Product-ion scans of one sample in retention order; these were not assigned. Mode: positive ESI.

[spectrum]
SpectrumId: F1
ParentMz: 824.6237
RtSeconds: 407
|MZ|Intensity|
|:-:|:-:|
|184.073|23.4|
|185.076|2.2|
|766.571|100.0|

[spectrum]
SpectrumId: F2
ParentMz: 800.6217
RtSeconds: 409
|MZ|Intensity|
|:-:|:-:|
|184.073|38.6|
|185.078|5.2|
|186.079|2.1|
|742.571|100.0|
|760.588|2.6|
|772.585|3.8|
|773.587|2.8|

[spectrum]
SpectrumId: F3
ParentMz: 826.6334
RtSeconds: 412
|MZ|Intensity|
|:-:|:-:|
|184.073|14.6|
|768.586|100.0|
|826.636|20.9|

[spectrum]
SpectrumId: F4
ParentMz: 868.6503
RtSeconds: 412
|MZ|Intensity|
|:-:|:-:|
|184.073|10.4|
|810.597|100.0|
|868.649|17.3|

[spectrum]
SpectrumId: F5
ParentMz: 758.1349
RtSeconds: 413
|MZ|Intensity|
|:-:|:-:|
|125.000|2.3|
|184.074|100.0|
|185.076|2.8|

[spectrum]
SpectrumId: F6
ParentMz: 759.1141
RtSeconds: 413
|MZ|Intensity|
|:-:|:-:|
|124.999|3.3|
|184.073|100.0|
|185.077|7.6|

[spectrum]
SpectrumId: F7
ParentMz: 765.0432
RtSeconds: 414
|MZ|Intensity|
|:-:|:-:|
|125.003|10.4|
|184.074|90.4|
|185.076|46.5|
|186.079|48.0|
|187.082|11.9|
|188.082|4.4|
|578.527|4.5|
|579.532|100.0|
|580.539|60.0|
|705.483|4.0|
|734.572|4.7|
|760.569|5.9|
|760.589|8.4|
|761.584|56.7|

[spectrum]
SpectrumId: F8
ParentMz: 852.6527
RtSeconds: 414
|MZ|Intensity|
|:-:|:-:|
|184.073|11.6|
|794.602|100.0|
|852.652|14.4|

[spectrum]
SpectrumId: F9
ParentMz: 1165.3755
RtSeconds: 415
|MZ|Intensity|
|:-:|:-:|
|184.073|11.4|
|734.574|4.2|
|760.581|100.0|
|761.579|21.2|
|768.575|3.8|
|782.566|4.3|
|783.570|6.0|
|784.566|4.3|
|785.592|4.3|
|808.594|7.1|
|809.570|4.7|
|810.598|50.7|
|834.581|6.2|
|835.599|4.2|

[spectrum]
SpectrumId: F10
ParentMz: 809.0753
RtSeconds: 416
|MZ|Intensity|
|:-:|:-:|
|184.073|100.0|
|185.077|5.5|
|625.516|4.0|
|673.515|3.9|
|674.517|4.6|
|723.492|4.0|
|724.501|3.7|
|749.506|4.7|
|760.584|26.5|
|761.582|22.3|
|782.563|27.9|
|783.563|19.0|
|798.505|4.7|
|809.078|9.4|

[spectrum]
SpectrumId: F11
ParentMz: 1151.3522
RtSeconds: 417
|MZ|Intensity|
|:-:|:-:|
|184.073|8.1|
|723.493|7.5|
|746.607|4.2|
|758.567|3.8|
|760.582|100.0|
|761.584|9.7|
|762.589|3.8|
|770.593|3.2|
|780.538|3.2|
|781.554|3.0|
|782.565|92.5|
|783.547|4.5|
|783.576|8.3|
|1151.353|35.6|

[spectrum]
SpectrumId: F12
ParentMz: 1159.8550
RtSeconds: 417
|MZ|Intensity|
|:-:|:-:|
|184.072|7.8|
|731.600|4.3|
|748.579|7.0|
|760.577|41.1|
|761.585|35.1|
|762.595|17.4|
|782.560|6.3|
|786.600|4.2|
|798.550|3.6|
|798.594|8.3|
|799.612|5.5|
|810.600|13.3|
|811.628|5.1|
|1159.847|100.0|

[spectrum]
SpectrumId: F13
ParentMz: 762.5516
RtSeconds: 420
|MZ|Intensity|
|:-:|:-:|
|125.000|2.7|
|184.073|100.0|
|185.076|35.7|
|186.077|14.3|
|760.144|5.3|

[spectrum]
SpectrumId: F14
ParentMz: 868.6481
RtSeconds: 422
|MZ|Intensity|
|:-:|:-:|
|184.073|10.7|
|810.598|100.0|
|868.646|17.0|

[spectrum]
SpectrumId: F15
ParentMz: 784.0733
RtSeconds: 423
|MZ|Intensity|
|:-:|:-:|
|125.000|2.7|
|184.073|100.0|
|185.077|3.8|
|760.584|3.5|
|761.582|3.6|
|762.593|3.0|
|763.580|2.9|

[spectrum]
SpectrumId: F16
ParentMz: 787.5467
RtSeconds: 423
|MZ|Intensity|
|:-:|:-:|
|86.098|4.0|
|125.000|9.8|
|184.073|100.0|
|184.850|3.0|
|184.962|5.3|
|185.076|37.5|
|503.330|2.0|
|524.369|2.8|
|525.372|4.9|
|604.533|3.1|
|785.076|21.9|

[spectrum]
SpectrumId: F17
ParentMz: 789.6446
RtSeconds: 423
|MZ|Intensity|
|:-:|:-:|
|125.000|3.0|
|184.073|100.0|
|185.076|46.4|
|186.078|31.8|
|187.081|3.9|
|787.073|5.3|
|787.597|4.2|

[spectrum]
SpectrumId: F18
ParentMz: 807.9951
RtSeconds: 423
|MZ|Intensity|
|:-:|:-:|
|184.073|52.5|
|185.076|4.9|
|625.512|6.5|
|749.506|6.6|
|786.597|88.5|
|787.602|100.0|
|788.599|43.3|

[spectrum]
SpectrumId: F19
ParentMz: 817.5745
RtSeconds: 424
|MZ|Intensity|
|:-:|:-:|
|184.073|10.6|
|502.326|7.3|
|506.359|5.8|
|526.323|4.9|
|627.538|2.8|
|632.567|1.6|
|634.519|1.3|
|675.430|3.9|
|675.463|1.2|
|758.540|2.6|
|759.569|24.3|
|810.595|20.0|
|812.581|2.1|
|817.573|100.0|

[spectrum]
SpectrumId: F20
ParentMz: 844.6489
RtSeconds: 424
|MZ|Intensity|
|:-:|:-:|
|184.074|12.1|
|786.596|100.0|
|844.649|14.0|

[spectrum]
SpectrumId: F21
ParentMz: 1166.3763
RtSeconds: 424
|MZ|Intensity|
|:-:|:-:|
|184.073|7.7|
|758.562|3.1|
|759.572|2.2|
|760.582|48.8|
|761.586|2.8|
|786.595|100.0|
|787.598|11.1|

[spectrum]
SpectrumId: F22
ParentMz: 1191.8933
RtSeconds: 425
|MZ|Intensity|
|:-:|:-:|
|184.073|8.9|
|760.584|2.1|
|786.597|100.0|
|787.598|55.8|
|788.606|7.2|
|808.578|9.4|
|809.581|11.1|
|810.594|49.1|
|811.600|25.7|
|836.617|2.2|
|1191.885|8.9|

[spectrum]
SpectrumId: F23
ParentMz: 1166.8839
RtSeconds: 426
|MZ|Intensity|
|:-:|:-:|
|184.072|10.3|
|760.579|45.9|
|761.585|25.2|
|786.594|100.0|
|787.601|52.4|
|788.597|5.5|

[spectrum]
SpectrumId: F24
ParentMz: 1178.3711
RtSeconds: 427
|MZ|Intensity|
|:-:|:-:|
|184.073|14.2|
|760.577|47.3|
|761.587|13.8|
|774.599|4.5|
|782.571|15.1|
|783.577|11.7|
|784.577|14.3|
|786.598|100.0|
|787.599|43.2|
|788.603|11.5|
|808.580|25.5|
|809.584|24.3|
|810.595|35.4|
|1178.366|41.2|

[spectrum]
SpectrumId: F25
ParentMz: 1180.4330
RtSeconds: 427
|MZ|Intensity|
|:-:|:-:|
|184.073|8.1|
|786.597|100.0|
|787.601|89.9|
|788.604|28.0|

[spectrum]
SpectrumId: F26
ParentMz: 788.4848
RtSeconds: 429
|MZ|Intensity|
|:-:|:-:|
|125.000|4.3|
|184.073|100.0|
|185.076|46.0|
|186.077|19.7|
|786.068|9.8|

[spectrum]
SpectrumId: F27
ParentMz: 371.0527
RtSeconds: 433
|MZ|Intensity|
|:-:|:-:|
|59.064|5.1|
|116.968|50.9|
|134.976|3.3|
|147.067|3.2|
|195.035|87.6|
|268.264|13.2|
|268.949|6.9|
|311.005|4.8|
|313.003|3.7|
|329.005|21.4|
|329.024|4.8|
|353.034|3.3|
|353.046|7.9|
|371.055|100.0|

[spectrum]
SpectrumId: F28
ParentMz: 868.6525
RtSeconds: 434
|MZ|Intensity|
|:-:|:-:|
|184.073|10.4|
|810.597|100.0|
|868.649|20.9|

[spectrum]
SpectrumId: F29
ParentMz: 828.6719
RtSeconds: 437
|MZ|Intensity|
|:-:|:-:|
|184.073|23.4|
|185.079|2.6|
|768.586|2.2|
|770.600|100.0|
|813.612|2.2|

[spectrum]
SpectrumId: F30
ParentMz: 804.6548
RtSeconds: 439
|MZ|Intensity|
|:-:|:-:|
|184.073|14.0|
|746.601|100.0|
|804.653|15.4|

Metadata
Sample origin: Homo sapiens
Material: fasted plasma
Method: positive mode QTOF
Clinical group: bipolar disorder (type I)
Project: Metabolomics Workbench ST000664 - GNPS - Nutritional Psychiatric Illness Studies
